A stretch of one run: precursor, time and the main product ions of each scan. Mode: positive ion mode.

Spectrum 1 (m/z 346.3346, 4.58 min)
61.038 (36), 102.083 (26), 135.111 (26), 146.108 (28), 160.060 (25), 162.045 (30), 170.095 (23), 176.063 (24), 197.011 (33), 199.061 (26), 234.061 (27), 236.081 (26), 240.090 (27), 240.268 (38), 245.173 (51), 246.144 (48), 246.239 (25), 284.216 (28), 284.292 (100), 285.292 (26), 286.272 (27), 286.296 (32), 286.922 (23), 299.076 (52), 300.068 (27), 309.225 (28), 322.263 (25), 344.256 (28)

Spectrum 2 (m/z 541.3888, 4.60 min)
117.084 (13), 124.101 (14), 219.031 (14), 239.767 (12), 244.166 (25), 245.170 (15), 259.802 (12), 260.159 (14), 266.155 (21), 268.168 (14), 270.181 (83), 271.183 (20), 272.197 (100), 273.200 (24), 274.203 (12), 274.264 (11), 286.181 (16), 286.212 (14), 296.255 (56), 297.253 (20), 298.211 (49), 299.222 (12), 302.296 (11), 317.063 (15), 343.098 (14), 362.101 (14), 437.186 (20), 480.133 (13)

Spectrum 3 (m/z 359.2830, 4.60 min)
104.997 (18), 107.075 (20), 110.965 (20), 135.108 (37), 153.121 (27), 159.068 (24), 159.992 (25), 165.063 (19), 171.130 (18), 203.067 (17), 203.121 (28), 233.961 (20), 238.244 (20), 241.189 (17), 247.161 (20), 249.183 (26), 256.260 (36), 258.179 (48), 260.158 (100), 270.182 (30), 300.283 (54), 305.236 (24), 318.070 (19), 323.232 (17), 339.873 (17), 343.072 (20), 344.304 (17), 357.350 (17)

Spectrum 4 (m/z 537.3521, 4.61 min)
105.054 (20), 211.080 (18), 235.067 (19), 241.093 (18), 260.165 (21), 263.155 (18), 266.149 (32), 266.272 (18), 268.168 (25), 269.091 (21), 269.169 (22), 270.181 (100), 271.151 (19), 272.194 (31), 277.173 (24), 292.161 (21), 296.255 (74), 296.289 (25), 297.258 (19), 298.210 (35), 310.174 (19), 310.198 (21), 311.181 (19), 331.218 (22), 349.856 (19), 389.213 (18), 428.934 (18), 506.301 (22)

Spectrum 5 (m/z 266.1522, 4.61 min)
90.072 (19), 100.981 (19), 101.049 (18), 104.043 (16), 115.999 (18), 144.988 (21), 145.048 (20), 149.128 (18), 158.056 (18), 159.063 (99), 163.049 (16), 165.977 (18), 170.921 (21), 180.067 (18), 183.064 (17), 184.070 (45), 185.078 (26), 192.072 (19), 196.069 (62), 197.080 (18), 198.086 (56), 198.890 (18), 210.084 (100), 211.090 (18), 214.071 (23), 236.106 (18), 248.932 (22), 264.091 (34)

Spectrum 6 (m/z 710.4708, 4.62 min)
144.074 (8), 206.118 (8), 209.082 (8), 252.112 (12), 270.156 (13), 282.919 (10), 283.167 (10), 297.252 (8), 304.881 (9), 305.904 (10), 325.062 (11), 367.134 (8), 411.936 (8), 434.477 (8), 437.188 (100), 438.193 (34), 439.194 (11), 453.153 (9), 455.201 (9), 467.276 (8), 501.865 (10), 504.172 (8), 516.017 (11), 533.104 (11), 538.483 (8), 550.782 (10), 617.137 (8), 664.286 (9)

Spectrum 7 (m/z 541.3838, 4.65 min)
100.877 (13), 115.841 (10), 185.996 (12), 204.160 (11), 207.156 (13), 241.032 (10), 244.160 (22), 245.167 (19), 246.146 (11), 250.063 (11), 250.183 (10), 258.181 (10), 261.891 (14), 266.143 (15), 270.182 (57), 271.178 (11), 272.152 (11), 272.198 (100), 273.202 (26), 284.159 (10), 284.200 (30), 286.172 (12), 296.251 (66), 297.251 (27), 298.209 (56), 299.216 (17), 467.195 (10), 498.226 (10)

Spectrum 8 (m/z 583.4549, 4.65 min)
162.048 (11), 189.817 (11), 195.103 (12), 211.086 (8), 286.165 (13), 288.188 (8), 288.287 (15), 294.171 (12), 296.244 (18), 297.255 (9), 299.223 (10), 308.159 (9), 310.176 (16), 310.271 (24), 311.272 (10), 319.188 (9), 326.225 (8), 340.278 (100), 341.283 (33), 342.264 (11), 343.311 (10), 359.052 (9), 370.171 (11), 383.110 (10), 386.955 (10), 401.113 (8), 478.377 (11), 550.848 (9)

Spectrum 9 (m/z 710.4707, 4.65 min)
83.075 (12), 104.104 (10), 184.834 (9), 226.945 (8), 255.021 (13), 296.256 (11), 298.212 (20), 298.238 (10), 328.962 (11), 334.230 (10), 340.236 (12), 386.955 (11), 402.186 (9), 428.349 (11), 434.183 (9), 436.142 (11), 437.192 (100), 437.910 (9), 438.189 (21), 438.317 (12), 439.202 (13), 440.203 (10), 442.292 (10), 487.304 (9), 496.992 (9), 551.394 (9), 561.739 (10), 627.196 (9)

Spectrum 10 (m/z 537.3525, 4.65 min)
100.901 (32), 147.099 (38), 183.172 (31), 195.047 (30), 207.030 (32), 209.072 (31), 211.084 (36), 241.103 (35), 244.166 (42), 264.049 (33), 266.146 (56), 268.168 (28), 270.181 (91), 271.186 (67), 272.195 (63), 280.163 (31), 286.189 (31), 292.163 (31), 294.181 (35), 295.239 (35), 296.139 (30), 296.254 (100), 297.257 (30), 298.215 (53), 359.848 (34), 379.180 (35), 401.101 (29), 419.139 (31)

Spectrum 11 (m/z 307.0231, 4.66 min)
100.943 (13), 104.049 (7), 141.974 (14), 172.068 (11), 172.910 (8), 173.082 (7), 175.027 (14), 191.984 (16), 193.982 (7), 203.020 (100), 203.093 (7), 204.024 (7), 204.052 (9), 211.087 (7), 219.985 (53), 220.107 (9), 220.982 (8), 221.984 (11), 226.065 (6), 228.029 (7), 229.036 (21), 241.158 (11), 241.888 (6), 259.021 (7), 261.011 (54), 262.015 (8), 263.016 (8), 270.169 (8)

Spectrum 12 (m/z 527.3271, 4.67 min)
110.097 (19), 116.063 (17), 187.059 (16), 211.124 (44), 244.163 (80), 245.171 (28), 249.966 (19), 258.180 (100), 260.155 (31), 270.181 (56), 271.187 (29), 272.198 (95), 273.209 (17), 274.207 (18), 284.193 (21), 286.179 (27), 287.176 (19), 288.189 (31), 289.047 (18), 324.288 (16), 357.185 (53), 366.133 (21), 381.260 (26), 387.026 (16), 393.160 (17), 454.854 (17), 483.242 (16), 524.745 (16)

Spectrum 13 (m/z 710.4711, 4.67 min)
133.084 (11), 158.955 (10), 270.186 (13), 303.178 (10), 368.894 (9), 375.030 (9), 377.225 (10), 392.170 (11), 399.207 (9), 400.213 (11), 400.241 (9), 416.061 (9), 429.965 (11), 431.237 (9), 431.956 (9), 437.190 (100), 437.298 (14), 438.193 (50), 440.195 (9), 447.660 (11), 495.273 (9), 515.913 (11), 537.007 (11), 544.804 (9), 577.327 (11), 599.302 (9), 620.801 (13), 674.081 (9)

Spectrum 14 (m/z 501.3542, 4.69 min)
115.069 (5), 136.980 (6), 153.127 (6), 158.955 (5), 171.135 (8), 183.105 (6), 196.044 (6), 228.831 (4), 229.129 (5), 241.106 (5), 243.146 (6), 244.164 (100), 245.165 (13), 256.166 (10), 257.169 (8), 258.181 (56), 259.182 (6), 260.158 (25), 260.191 (5), 261.159 (5), 272.191 (5), 274.180 (5), 277.074 (4), 321.885 (5), 351.205 (5), 353.229 (6), 452.925 (5), 498.293 (5)

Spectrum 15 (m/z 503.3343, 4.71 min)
67.031 (5), 111.111 (5), 130.049 (5), 135.110 (9), 145.177 (5), 153.122 (13), 154.127 (6), 166.092 (6), 171.133 (9), 172.133 (5), 181.155 (5), 183.080 (5), 205.091 (6), 242.148 (12), 244.113 (5), 244.165 (100), 245.167 (22), 251.111 (5), 252.062 (5), 257.898 (6), 258.179 (37), 259.185 (14), 260.159 (38), 261.164 (16), 279.021 (6), 296.259 (5), 305.094 (6), 501.184 (6)

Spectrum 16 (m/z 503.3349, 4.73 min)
71.911 (7), 88.958 (6), 133.082 (6), 135.111 (10), 143.113 (7), 153.120 (22), 158.995 (6), 171.134 (19), 172.139 (7), 183.954 (7), 221.094 (6), 242.147 (21), 244.165 (100), 245.167 (40), 252.081 (9), 257.164 (6), 257.861 (6), 258.147 (15), 258.181 (79), 260.158 (58), 261.160 (20), 262.043 (6), 271.184 (6), 284.908 (7), 392.987 (6), 403.444 (6), 409.473 (7), 411.706 (7)

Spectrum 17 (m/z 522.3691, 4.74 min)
81.092 (34), 109.094 (36), 124.068 (34), 129.123 (32), 132.074 (29), 153.126 (33), 154.930 (37), 159.078 (32), 169.044 (28), 171.133 (30), 172.143 (36), 187.127 (34), 241.100 (27), 256.262 (33), 260.157 (100), 261.161 (49), 266.175 (28), 270.186 (32), 277.279 (27), 280.161 (29), 296.245 (60), 348.110 (29), 352.893 (27), 422.151 (29), 424.181 (36), 433.952 (30), 448.107 (34), 457.148 (30)

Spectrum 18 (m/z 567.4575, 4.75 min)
99.021 (20), 244.159 (17), 245.123 (17), 257.129 (17), 260.164 (22), 265.854 (17), 266.146 (22), 270.180 (16), 272.195 (57), 284.200 (27), 286.162 (20), 287.139 (22), 296.189 (32), 296.253 (100), 297.259 (34), 298.213 (67), 299.198 (18), 307.727 (17), 312.228 (27), 324.282 (24), 326.249 (18), 338.207 (19), 407.221 (22), 437.191 (26), 503.267 (19), 531.278 (19), 544.025 (19), 565.178 (17)

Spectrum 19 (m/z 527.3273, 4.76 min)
97.038 (12), 134.892 (12), 171.138 (14), 210.059 (13), 211.126 (31), 212.128 (18), 242.153 (19), 244.165 (82), 256.167 (23), 258.145 (15), 258.179 (100), 258.218 (12), 259.185 (28), 260.164 (22), 270.181 (65), 272.199 (82), 272.249 (13), 273.229 (14), 274.200 (12), 284.197 (24), 286.174 (35), 288.194 (19), 303.044 (12), 357.182 (44), 358.192 (26), 368.161 (12), 381.258 (55), 382.266 (13)

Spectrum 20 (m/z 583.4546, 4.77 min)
206.841 (7), 211.076 (8), 231.152 (8), 268.162 (7), 270.022 (7), 271.188 (10), 272.195 (6), 282.144 (7), 288.196 (7), 294.170 (7), 296.252 (15), 298.213 (7), 299.222 (9), 310.091 (7), 310.171 (6), 310.271 (6), 311.179 (6), 320.192 (6), 325.285 (7), 340.280 (100), 340.343 (7), 341.282 (28), 342.288 (9), 366.952 (7), 388.162 (6), 437.192 (6), 462.220 (6), 486.374 (6)

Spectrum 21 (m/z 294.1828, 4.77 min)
102.106 (25), 130.060 (27), 138.126 (25), 159.064 (100), 160.071 (33), 168.896 (34), 175.059 (23), 181.142 (25), 183.062 (63), 184.069 (44), 185.075 (28), 193.072 (24), 196.069 (45), 198.089 (32), 199.098 (28), 200.101 (27), 203.047 (31), 203.098 (35), 210.086 (33), 211.096 (32), 212.099 (29), 224.095 (23), 229.091 (31), 258.141 (24), 263.104 (23), 269.023 (32), 275.117 (23), 278.062 (25)

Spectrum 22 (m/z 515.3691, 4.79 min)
84.054 (4), 99.077 (5), 148.063 (4), 211.104 (4), 230.110 (4), 242.148 (7), 243.969 (4), 244.165 (93), 244.797 (4), 245.169 (35), 256.165 (5), 257.170 (4), 258.143 (9), 258.180 (8), 259.183 (9), 260.095 (4), 260.163 (16), 270.181 (44), 271.184 (14), 272.197 (100), 273.200 (25), 274.174 (9), 274.204 (9), 274.267 (13), 275.177 (5), 297.154 (5), 297.250 (4), 346.060 (4)

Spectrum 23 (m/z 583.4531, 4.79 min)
133.093 (11), 173.074 (8), 251.081 (9), 259.127 (9), 260.159 (9), 272.201 (8), 273.196 (8), 275.200 (10), 288.226 (12), 288.929 (9), 296.252 (55), 297.256 (16), 308.097 (8), 308.992 (9), 310.177 (22), 311.182 (9), 313.252 (8), 316.316 (10), 325.285 (9), 326.298 (8), 340.279 (100), 341.286 (35), 387.030 (9), 408.238 (12), 410.174 (9), 439.323 (11), 474.738 (9), 535.018 (9)

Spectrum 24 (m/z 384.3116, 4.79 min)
99.059 (63), 114.043 (49), 115.001 (60), 121.023 (61), 166.996 (53), 181.158 (57), 183.078 (54), 193.061 (47), 194.107 (71), 209.056 (54), 211.095 (53), 212.088 (44), 244.868 (66), 256.122 (46), 280.156 (71), 286.178 (100), 286.903 (68), 288.195 (47), 289.907 (59), 301.135 (78), 313.182 (49), 323.216 (58), 338.302 (44), 345.176 (49), 351.093 (51), 352.284 (56), 364.164 (67), 372.891 (62)

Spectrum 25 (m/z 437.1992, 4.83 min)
152.819 (57), 154.944 (58), 169.067 (54), 195.089 (58), 196.069 (76), 242.037 (72), 244.168 (61), 255.142 (57), 256.163 (55), 259.082 (49), 260.162 (47), 276.156 (61), 281.062 (69), 290.907 (50), 301.079 (47), 303.111 (80), 304.979 (77), 325.224 (53), 331.034 (69), 339.217 (49), 339.261 (100), 342.111 (61), 358.129 (66), 361.186 (59), 376.828 (50), 378.660 (57), 393.121 (49), 424.201 (91)

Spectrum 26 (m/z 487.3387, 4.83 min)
172.066 (3), 242.150 (21), 243.148 (6), 244.164 (100), 245.101 (2), 245.169 (22), 246.172 (2), 260.161 (3), 351.056 (2)

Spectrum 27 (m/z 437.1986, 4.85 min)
105.060 (56), 162.081 (57), 163.055 (74), 177.155 (72), 197.065 (77), 204.149 (53), 211.101 (83), 219.069 (63), 228.230 (63), 230.118 (53), 253.156 (54), 258.140 (100), 269.140 (62), 272.233 (58), 281.129 (63), 281.172 (72), 287.290 (90), 289.195 (57), 301.014 (67), 303.112 (89), 319.921 (74), 328.349 (56), 351.119 (54), 356.073 (70), 380.249 (65), 395.107 (68), 434.030 (54), 435.216 (58)

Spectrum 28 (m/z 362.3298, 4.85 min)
74.896 (18), 86.990 (17), 88.065 (17), 104.993 (18), 121.022 (16), 132.093 (32), 135.116 (18), 146.112 (17), 153.124 (22), 160.071 (23), 203.098 (16), 211.086 (22), 212.234 (17), 213.103 (23), 214.089 (19), 221.058 (20), 227.128 (17), 228.071 (18), 246.074 (18), 256.257 (61), 261.162 (30), 271.185 (18), 278.789 (18), 300.285 (100), 301.287 (27), 302.313 (17), 335.092 (17), 347.044 (27)

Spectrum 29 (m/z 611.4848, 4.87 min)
123.035 (5), 152.987 (8), 153.085 (5), 260.197 (7), 268.071 (6), 282.177 (5), 286.175 (5), 293.181 (5), 297.249 (5), 305.914 (5), 310.189 (5), 320.883 (5), 324.279 (8), 338.294 (7), 340.279 (100), 340.333 (6), 341.282 (23), 352.313 (5), 353.311 (7), 360.101 (6), 368.311 (25), 369.311 (8), 463.256 (6), 473.192 (5), 522.864 (6), 527.309 (5), 559.860 (6), 608.335 (5)

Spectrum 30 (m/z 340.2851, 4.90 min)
116.040 (10), 123.057 (12), 123.113 (12), 139.070 (11), 139.103 (14), 153.122 (14), 158.056 (10), 161.977 (11), 175.067 (13), 178.070 (10), 184.073 (25), 185.070 (10), 186.055 (15), 186.084 (10), 207.019 (12), 207.096 (12), 222.968 (14), 225.943 (12), 226.919 (11), 242.147 (28), 243.153 (15), 244.166 (100), 246.109 (17), 248.788 (12), 282.271 (21), 286.091 (12), 324.288 (12), 330.813 (11)

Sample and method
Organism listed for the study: Bacteria
Acquired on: maXis
Study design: Bacterial isolates from cystic fibrosis sputum were grown on artificial sputum medium or ISP2 medium and profiled by LC-MS/MS. The design allows comparing the same kind of isolates across the two media.
This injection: health: cystic fibrosis; medium: ISP2; method: maXis LC-MS/MS; material: bacterial culture
Data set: CF sputum bacterial isolates
Tags: Cystic Fibrosis isolates
